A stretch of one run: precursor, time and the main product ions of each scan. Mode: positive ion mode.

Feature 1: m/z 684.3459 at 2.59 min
643.317 999, 661.325 737, 639.311 202, 583.248 103, 582.246 78, 638.312 43, 526.195 30, 569.399 23, 527.209 17, 527.182 17, 679.343 15, 641.285 14, 566.223 14, 429.083 12

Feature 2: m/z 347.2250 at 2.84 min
347.226 999, 151.097 24, 174.126 17, 252.999 14, 89.061 13, 330.009 13, 329.220 11, 133.084 10, 302.980 9, 220.971 9, 98.982 9, 133.020 8, 221.009 8, 331.287 6

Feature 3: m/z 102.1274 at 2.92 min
102.129 999, 60.047 738, 60.083 360, 74.098 37, 58.068 35, 59.899 20, 67.995 14, 72.085 13

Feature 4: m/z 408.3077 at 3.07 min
250.177 999, 408.307 723, 221.174 598, 266.172 359, 362.302 256, 406.292 190, 81.019 111, 206.150 90, 248.160 66, 178.119 60, 222.182 59, 164.104 56, 220.166 51, 150.087 51

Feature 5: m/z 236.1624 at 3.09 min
236.159 999, 180.108 235, 218.117 194, 159.064 110, 91.052 83, 149.021 71, 57.070 66, 116.930 32

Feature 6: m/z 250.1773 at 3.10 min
250.177 999, 250.196 128, 250.142 115, 250.221 14

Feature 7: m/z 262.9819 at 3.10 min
262.981 999, 104.991 649, 203.115 169, 180.980 145, 101.012 89, 143.054 62, 161.030 56, 128.950 34, 139.037 17

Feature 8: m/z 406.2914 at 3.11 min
406.296 999, 266.174 159, 283.263 112, 324.227 87, 248.160 76, 283.276 67, 388.252 47, 80.947 22

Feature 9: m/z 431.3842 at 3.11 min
431.387 999, 373.243 418, 311.294 267, 312.302 251, 88.112 160, 371.261 89, 228.197 70, 391.251 61, 312.291 55, 244.188 36

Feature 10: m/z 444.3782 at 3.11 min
59.062 999, 444.377 681, 310.211 509, 384.248 236, 342.240 185, 309.206 116, 324.228 96, 359.246 76, 199.169 57, 324.245 48, 139.115 47, 363.288 25

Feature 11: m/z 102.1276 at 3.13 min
102.129 999, 60.047 652, 60.082 423, 58.067 55, 57.072 25, 74.098 20, 72.082 17, 61.065 9, 59.907 9

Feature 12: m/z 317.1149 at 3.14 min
317.117 999, 256.965 834, 274.977 158, 300.269 99, 149.056 70, 98.982 66, 189.072 52, 123.137 21

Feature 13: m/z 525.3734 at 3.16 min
525.375 999, 465.249 609, 405.227 153, 391.212 114, 213.005 39, 423.235 32, 409.220 19, 301.155 12, 367.282 11, 523.676 10, 483.234 10, 465.301 9, 180.974 9, 499.267 8

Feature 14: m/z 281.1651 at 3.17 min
151.028 999, 150.026 836, 149.022 551, 207.091 225, 281.168 134, 205.087 79, 206.087 54, 122.030 43, 161.091 40, 84.080 30, 57.074 29, 66.045 24, 121.028 23, 198.087 12

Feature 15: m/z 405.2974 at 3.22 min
405.297 999, 323.227 134, 341.237 45, 345.212 38, 364.246 20, 57.072 9, 241.023 6

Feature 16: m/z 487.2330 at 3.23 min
487.228 999, 329.241 359, 427.286 150, 367.269 82, 405.225 66, 104.992 54, 325.258 53, 353.238 37, 324.178 36, 121.099 29, 446.234 28, 385.307 26, 427.216 14, 175.041 13

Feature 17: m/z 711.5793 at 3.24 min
367.281 999, 711.569 138, 651.537 22, 329.240 17

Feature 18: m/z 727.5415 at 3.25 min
667.517 999, 443.267 192, 727.541 187, 309.209 130, 383.247 72, 685.525 35, 443.198 31, 710.520 29, 327.216 25, 635.489 21, 367.280 21, 323.227 20, 401.251 20, 301.144 19

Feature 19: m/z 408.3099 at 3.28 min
250.177 999, 221.174 777, 408.310 524, 362.303 347, 266.172 300, 81.019 159, 206.151 120, 178.120 104, 220.167 100, 164.104 82, 236.161 76, 195.122 73, 150.089 69, 149.022 60

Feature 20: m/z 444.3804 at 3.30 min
59.062 999, 444.379 951, 310.214 115, 324.229 39, 309.212 36, 384.250 27, 311.297 26, 328.224 22, 427.386 21, 59.084 18, 342.232 11, 323.226 10

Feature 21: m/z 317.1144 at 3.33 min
317.114 999, 256.964 889, 274.975 519, 163.113 254, 135.078 154, 258.988 107, 98.976 66, 191.143 46, 107.047 34

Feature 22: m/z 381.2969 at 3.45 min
381.298 999, 102.130 111, 260.959 101, 363.304 100, 339.969 49, 232.947 30, 172.941 26, 149.139 24, 331.295 24, 298.949 23, 222.964 20, 159.112 17, 102.970 13, 298.992 11

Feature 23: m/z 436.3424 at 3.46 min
436.346 999, 149.022 767, 391.287 692, 419.371 225, 376.260 225, 167.034 118, 401.345 98, 279.160 79, 418.334 75, 89.058 12

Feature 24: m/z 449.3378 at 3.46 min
59.062 999, 449.336 742

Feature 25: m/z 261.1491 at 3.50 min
98.976 999, 140.001 239, 99.979 222, 159.999 204, 159.031 163, 158.996 150, 201.063 132, 141.010 89, 160.034 82, 89.059 64, 158.011 64, 54.990 60, 243.098 32, 218.980 30

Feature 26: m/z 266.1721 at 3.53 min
266.173 999, 150.026 620, 149.023 605, 121.036 87, 165.003 47, 205.086 43, 206.088 39, 65.041 29, 189.105 28, 150.857 25, 121.028 24, 223.984 23, 123.039 22, 115.074 22

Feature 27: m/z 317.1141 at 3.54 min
317.115 999, 256.964 651, 274.974 196, 98.977 113, 258.259 55, 128.954 40, 214.964 33, 258.177 29, 299.272 28, 197.949 26, 257.001 26, 135.080 16, 298.893 16, 268.223 15

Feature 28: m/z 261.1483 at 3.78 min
98.976 999, 141.006 325, 140.003 323, 158.997 265, 99.979 210, 159.030 184, 160.000 149, 54.990 133, 178.047 94, 160.037 92, 157.054 71, 116.986 61, 202.918 60, 102.968 57

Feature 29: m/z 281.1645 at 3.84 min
151.027 999, 150.026 823, 149.023 519, 281.165 140, 207.090 133, 206.085 45, 205.083 38, 122.031 26, 121.027 25, 123.032 21, 197.105 19, 65.042 18, 127.089 15, 57.072 14

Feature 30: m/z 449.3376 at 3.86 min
59.062 999, 149.023 99, 431.350 61, 389.259 34, 413.377 20

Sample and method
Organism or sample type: Homo sapiens
Dose: 200 uM
Method: QTOF positive mode
Strain: Huh7 Lok cell line
Medium: delipidated serum DMEM
Treatment: oleic acid
Genotype: PPP1R3B overexpression
Material: cells
Time: 24 h
Dataset: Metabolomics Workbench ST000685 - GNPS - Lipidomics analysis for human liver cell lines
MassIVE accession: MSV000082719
